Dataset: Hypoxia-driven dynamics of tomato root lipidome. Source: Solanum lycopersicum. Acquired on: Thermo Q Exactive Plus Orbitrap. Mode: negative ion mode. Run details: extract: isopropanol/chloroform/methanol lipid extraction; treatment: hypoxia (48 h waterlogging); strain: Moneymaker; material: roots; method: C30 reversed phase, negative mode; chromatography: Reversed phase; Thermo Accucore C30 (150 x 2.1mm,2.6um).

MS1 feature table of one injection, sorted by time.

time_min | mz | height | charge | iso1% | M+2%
9.23 | 399.348 | 1.2e5 | - | - | -
9.23 | 706.446 | 6.4e4 | - | - | -
9.23 | 244.823 | 5.6e4 | - | - | -
9.26 | 837.483 | 2.5e5 | 1 | 44 | -
9.26 | 148.938 | 1.0e5 | - | - | -
9.26 | 301.904 | 7.1e4 | - | - | -
9.28 | 115.961 | 1.2e5 | - | - | -
9.28 | 158.911 | 9.6e4 | - | - | -
9.28 | 159.041 | 8.3e4 | - | - | -
9.28 | 116.887 | 7.7e4 | - | - | -
9.28 | 144.867 | 7.0e4 | - | - | -
9.28 | 116.969 | 6.8e4 | - | - | -
9.31 | 853.488 | 4.3e5 | 1 | 48 | 14
9.31 | 594.378 | 8.1e4 | - | - | -
9.34 | 417.876 | 3.7e5 | - | - | -
9.34 | 304.899 | 1.7e5 | - | - | -
9.34 | 415.882 | 7.8e4 | - | - | -
9.36 | 113.988 | 5.4e5 | - | - | -
9.36 | 103.039 | 1.2e5 | - | - | -
9.39 | 112.945 | 1.5e5 | - | - | -
9.39 | 332.827 | 8.1e4 | - | - | -
9.44 | 130.928 | 3.9e5 | - | - | -
9.44 | 112.980 | 1.6e5 | - | - | -
9.44 | 115.880 | 1.3e5 | - | - | -
9.44 | 112.946 | 1.2e5 | - | - | -
9.44 | 820.514 | 9.7e4 | 1 | 42 | -
9.44 | 789.479 | 8.7e4 | 1 | 76 | -
9.50 | 114.933 | 6.8e5 | - | - | -
9.50 | 608.394 | 2.4e5 | 1 | 30 | -
9.50 | 669.459 | 1.7e5 | 1 | 41 | -
9.50 | 588.431 | 8.5e4 | - | - | -
9.50 | 816.540 | 8.2e4 | - | - | -
9.50 | 663.404 | 7.6e4 | - | - | -
9.50 | 842.556 | 7.0e4 | 1 | 45 | -
9.50 | 204.882 | 5.7e4 | - | - | -
9.52 | 418.876 | 1.6e5 | 1 | 38 | -
9.52 | 293.870 | 8.9e4 | - | - | -
9.58 | 697.490 | 2.1e5 | 1 | 37 | -
9.58 | 144.916 | 1.0e5 | - | - | -
9.58 | 119.931 | 6.6e4 | - | - | -
9.58 | 100.929 | 5.6e4 | - | - | -
9.60 | 341.306 | 1.5e5 | - | - | -
9.60 | 158.981 | 1.3e5 | - | - | -
9.60 | 332.855 | 7.8e4 | - | - | -
9.63 | 100.925 | 5.7e5 | - | - | -
9.63 | 607.422 | 2.2e5 | 1 | 42 | -
9.63 | 778.467 | 7.7e4 | 1 | 55 | -
9.63 | 299.776 | 6.3e4 | - | - | -
9.66 | 228.906 | 1.1e5 | - | - | -
9.66 | 160.892 | 1.1e5 | - | - | -
9.66 | 144.916 | 9.3e4 | - | - | -
9.68 | 116.924 | 1.3e5 | - | - | -
9.71 | 115.916 | 1.7e5 | - | - | -
9.71 | 765.472 | 7.7e4 | - | - | -
9.71 | 405.338 | 6.4e4 | - | - | -
9.71 | 132.872 | 5.5e4 | - | - | -
9.74 | 130.928 | 4.5e5 | - | - | -
9.74 | 115.961 | 8.8e4 | - | - | -
9.76 | 134.921 | 2.6e5 | - | - | -
9.76 | 158.981 | 1.6e5 | - | - | -
9.76 | 804.198 | 1.5e5 | - | - | -
9.76 | 144.978 | 9.2e4 | - | - | -
9.76 | 806.197 | 6.7e4 | - | - | -
9.76 | 132.927 | 6.1e4 | - | - | -
9.79 | 169.050 | 6.5e4 | - | - | -
9.84 | 429.294 | 1.1e5 | - | - | -
9.87 | 683.475 | 3.2e5 | 1 | 51 | -
9.90 | 619.422 | 3.8e5 | 1 | 39 | -
9.90 | 147.920 | 2.9e5 | - | - | -
9.90 | 407.169 | 7.8e4 | - | - | -
9.92 | 796.514 | 4.9e5 | 1 | 46 | 15
9.92 | 134.921 | 2.6e5 | - | - | -
9.92 | 118.935 | 2.2e5 | - | - | -
9.92 | 115.960 | 1.8e5 | 1 | 14 | -
9.95 | 115.915 | 2.0e5 | - | - | -
9.95 | 829.488 | 8.5e4 | 1 | 44 | -
9.97 | 791.496 | 4.5e5 | 1 | 58 | 18
9.97 | 131.914 | 3.0e5 | - | - | -
9.97 | 803.197 | 2.3e5 | - | - | -
9.97 | 115.924 | 2.0e5 | - | - | -
9.97 | 115.878 | 1.9e5 | - | - | -
9.97 | 805.196 | 1.5e5 | - | - | -
9.97 | 112.945 | 1.4e5 | - | - | -
9.97 | 116.931 | 1.2e5 | - | - | -
9.97 | 144.928 | 9.9e4 | - | - | -
9.97 | 159.982 | 6.7e4 | - | - | -
9.97 | 647.477 | 6.4e4 | - | - | -
9.97 | 222.030 | 6.0e4 | - | - | -
9.97 | 163.921 | 5.5e4 | - | - | -
10.00 | 130.928 | 4.3e5 | - | - | -
10.00 | 115.915 | 1.7e5 | - | - | -
10.00 | 158.910 | 1.3e5 | - | - | -
10.00 | 239.060 | 7.5e4 | - | - | -
10.00 | 127.039 | 6.8e4 | - | - | -
10.00 | 577.414 | 6.0e4 | - | - | -
10.03 | 100.925 | 5.9e5 | - | - | -
10.03 | 115.880 | 1.7e5 | - | - | -
10.03 | 158.968 | 1.5e5 | - | - | -
10.03 | 115.961 | 1.5e5 | - | - | -
10.03 | 159.041 | 1.1e5 | - | - | -
